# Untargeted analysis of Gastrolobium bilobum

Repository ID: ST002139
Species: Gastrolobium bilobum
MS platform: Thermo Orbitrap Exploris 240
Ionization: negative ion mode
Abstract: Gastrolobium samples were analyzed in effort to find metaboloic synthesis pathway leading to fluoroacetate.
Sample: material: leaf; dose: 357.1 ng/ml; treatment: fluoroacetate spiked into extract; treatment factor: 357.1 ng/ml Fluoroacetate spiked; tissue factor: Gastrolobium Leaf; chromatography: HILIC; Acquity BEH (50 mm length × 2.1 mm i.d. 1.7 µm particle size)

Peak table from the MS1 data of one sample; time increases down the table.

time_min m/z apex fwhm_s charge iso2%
0.51 198.8504 5.2e4 1 - -
0.52 255.8222 5.7e5 1 - -
0.52 257.8192 5.5e5 1 - -
0.52 261.8924 1.9e5 3 - -
0.52 259.8160 1.9e5 1 - -
0.52 196.8531 1.6e5 1 - -
0.52 297.8693 1.5e5 1 - -
0.52 197.8080 1.5e5 1 - -
0.52 299.8661 1.5e5 1 - -
0.52 366.8573 1.0e5 1 - -
0.52 316.9095 1.0e5 9 - -
0.52 153.8686 7.8e4 8 - -
0.52 155.8657 6.6e4 1 - -
0.52 346.0783 4.9e4 1 - -
0.52 207.8368 4.9e4 2 - -
0.52 122.8944 4.7e4 1 - -
0.52 194.8557 1.3e5 2 - -
0.52 195.8109 1.1e5 2 - -
0.52 301.8630 6.4e4 1 - -
0.52 98.9392 8.7e4 7 - -
0.52 294.0468 1.5e5 3 - -
0.52 229.9010 1.1e5 9 - -
0.52 175.9812 9.2e4 4 - -
0.52 504.1724 8.2e4 2 - -
0.52 185.8656 7.5e4 3 - -
0.52 163.9289 6.9e4 5 - -
0.52 141.8681 6.3e4 3 - -
0.53 203.0496 1.6e5 2 - -
0.53 134.8652 1.3e5 28 - -
0.53 168.0415 8.9e4 3 - -
0.53 231.0808 7.1e4 2 - -
0.53 136.8629 6.8e4 9 - -
0.53 266.0453 4.9e4 1 - -
0.53 448.1099 5.1e5 2 1 8
0.53 385.1141 4.4e5 2 1 -
0.53 434.2026 2.8e5 2 1 -
0.53 191.8551 1.4e5 4 - -
0.53 155.8742 5.6e4 2 - -
0.53 417.2131 1.7e5 2 1 -
0.53 197.8898 1.3e5 9 - -
0.53 231.0372 7.4e4 4 - -
0.53 116.0353 7.0e4 2 - -
0.54 403.1612 6.7e4 2 - -
0.54 421.0910 4.9e4 2 - -
0.54 168.0666 4.7e4 3 - -
0.54 418.0992 4.4e5 2 - -
0.54 157.0506 1.3e5 2 - -
0.54 346.1143 6.6e4 2 - -
0.54 275.9061 7.3e4 5 - -
0.54 203.9369 5.1e4 2 - -
0.54 356.1069 5.6e4 2 - -
0.54 382.1355 5.5e4 2 - -
0.55 419.1027 7.9e4 3 - -
0.55 355.1036 3.0e5 2 - -
0.55 391.0803 5.8e4 2 - -
0.55 285.9086 5.1e4 20 - -
0.55 390.1404 4.7e4 1 - -
0.55 209.9190 4.5e4 2 - -
0.55 363.1047 8.5e4 2 - -
0.55 189.0405 4.8e4 2 - -
0.55 300.1088 1.4e5 2 - -
0.56 101.9414 4.7e4 29 - -
0.57 500.1834 1.0e5 2 - -
0.57 214.1085 7.3e4 5 - -
0.57 502.1987 5.4e4 2 - -
0.57 409.1505 4.9e4 3 - -
0.57 199.8869 4.8e4 6 - -
0.57 357.0980 9.4e4 4 - -
0.57 444.1701 4.7e4 3 - -
0.57 389.1352 1.0e5 5 - -
0.57 549.1768 5.5e4 2 - -
0.57 485.1117 4.9e4 2 - -
0.57 57.0346 4.8e4 1 - -
0.58 499.1797 4.2e5 3 - -
0.58 200.9497 1.2e5 1 - -
0.58 229.9524 7.4e4 2 - -
0.58 515.1539 5.9e4 2 - -
0.58 50.0224 5.8e4 5 - -
0.58 447.0933 8.9e4 3 - -
0.58 396.1512 1.8e5 3 1 -
0.58 161.0456 8.6e4 8 - -
0.58 171.8315 8.0e4 4 - -
0.58 202.9648 5.3e4 2 - -
0.59 379.1975 5.0e4 3 - -
0.59 379.1612 1.2e5 3 1 -
0.59 182.9935 6.7e4 2 - -
0.59 139.0037 4.8e4 1 - -
0.59 447.1337 9.2e4 5 - -
0.59 173.0455 7.5e4 4 - -
0.59 187.9418 5.7e5 27 - -
0.59 68.9958 9.9e4 19 - -
0.59 167.8367 9.7e4 7 - -
0.59 201.9575 6.6e4 2 - -
0.60 173.9625 1.4e5 2 - -
0.60 163.0401 8.3e4 2 - -
0.60 190.9653 8.2e4 2 - -
0.60 157.9677 6.2e4 2 - -
0.60 200.0201 5.8e4 4 - -
0.60 217.1082 4.5e4 2 - -
0.60 229.9372 3.0e5 27 - -
0.60 185.0819 2.3e5 4 - -
0.60 160.8420 2.2e5 9 - -
0.60 169.8341 1.0e5 9 - -
0.60 164.8361 7.4e4 10 - -
0.60 293.1762 6.2e4 4 - -
0.60 82.9719 5.9e4 1 - -
0.60 162.8391 2.4e5 8 - -
0.60 132.8678 1.8e5 11 - -
0.60 247.9630 1.0e5 2 - -
0.60 185.9625 6.4e4 2 - -
0.61 188.9419 7.0e4 12 - -
0.61 390.8704 9.9e4 27 - -
0.61 362.8755 5.6e4 21 - -
0.61 387.1301 9.2e4 2 - -
0.61 171.9469 8.4e4 17 - -
0.61 113.9889 7.6e4 9 - -
0.61 87.0087 6.8e4 18 - -
0.61 440.1314 8.9e4 3 - -
0.61 124.9840 8.8e4 6 - -
0.61 404.1196 8.8e4 2 - -
0.61 386.8413 5.9e4 4 - -
0.62 258.9159 1.8e5 26 - -
0.62 375.1661 1.4e5 2 - -
0.62 392.1564 7.6e4 2 - -
0.62 342.8773 5.9e4 3 - -
0.62 180.8996 1.4e5 20 - -
0.62 207.0510 5.5e4 2 - -
0.62 368.1199 4.9e4 3 - -
0.62 323.1349 1.5e5 4 - -
0.62 102.9488 8.7e4 22 - -
0.62 326.9035 8.4e4 9 - -
0.62 349.8671 8.4e4 6 - -
0.62 102.9568 5.8e4 3 - -
0.62 315.8335 5.2e4 4 - -
0.62 438.1621 4.9e4 3 - -
0.62 186.9342 4.8e4 9 - -
0.63 231.0809 6.2e4 3 - -
0.63 347.1179 5.6e4 3 - -
0.63 335.8910 5.5e4 7 - -
0.63 233.9295 1.6e5 19 - -
0.63 388.0887 1.1e5 2 - -
0.63 414.1019 6.3e4 3 - -
0.63 336.8589 4.6e4 17 - -
0.63 336.0856 1.7e5 2 - -
0.63 170.0459 5.1e4 2 - -
0.63 363.1049 1.9e5 3 - -
0.64 227.0601 3.5e5 1 - -
0.64 377.1355 4.8e4 2 - -
0.64 346.1144 4.1e5 2 - -
0.64 118.9926 2.1e5 27 - -
0.64 177.9031 5.4e4 19 - -
0.64 424.1826 7.0e4 8 - -
0.64 338.0827 4.7e4 3 - -
0.64 425.1764 9.3e4 7 1 -
0.64 264.9346 4.6e4 6 - -
0.65 171.0663 1.3e5 7 - -
0.65 507.1144 9.8e4 4 - -
0.65 377.1818 8.1e4 5 1 -
0.65 423.1793 2.6e5 8 - -
0.65 129.9364 1.7e5 27 - -
0.65 215.0562 1.1e5 3 - -
0.65 102.0196 7.1e4 3 - -
0.65 50.0224 5.6e4 1 - -
0.66 339.8384 8.5e4 12 - -
0.66 273.0229 8.1e4 1 - -
0.66 299.9192 1.1e5 22 - -
0.66 501.1958 2.1e5 8 - -
0.67 159.0299 2.5e5 2 - -
0.67 215.0142 6.1e4 4 - -
0.67 227.0562 5.8e4 5 - -
0.67 97.0295 4.9e4 3 - -
0.67 177.0404 1.4e5 4 - -
0.67 222.0256 7.7e4 2 - -
0.67 132.0302 9.5e4 2 - -
0.67 50.0224 4.9e4 1 - -
0.67 223.0460 1.3e5 4 - -
0.67 98.9392 7.0e4 15 - -
0.68 291.0334 2.9e5 4 1 -
0.68 341.0303 6.7e4 3 - -
0.68 325.0929 6.7e4 3 - -
0.68 354.1042 5.6e4 4 - -
0.68 240.0361 4.8e5 4 - -
0.68 213.0171 1.9e5 3 - -
0.68 358.1006 8.5e4 4 - -
0.69 142.9290 7.6e4 22 - -
0.69 273.8914 5.5e4 7 - -
0.69 254.0437 4.7e4 5 - -
0.69 226.9785 4.6e4 14 - -
0.69 66.0098 7.3e4 6 - -
0.70 375.0908 1.6e5 3 - -
0.70 53.0120 1.6e5 3 - -
0.70 206.0670 1.5e5 3 - -
0.70 223.0570 9.2e4 2 - -
0.70 337.1142 5.5e4 4 - -
0.70 463.2547 5.1e4 3 - -
0.70 561.0652 4.6e4 4 - -
0.70 281.0626 1.5e5 5 - -
0.70 623.0344 5.2e4 4 - -
0.70 591.0970 7.8e4 4 - -
0.70 332.0601 4.5e4 6 - -
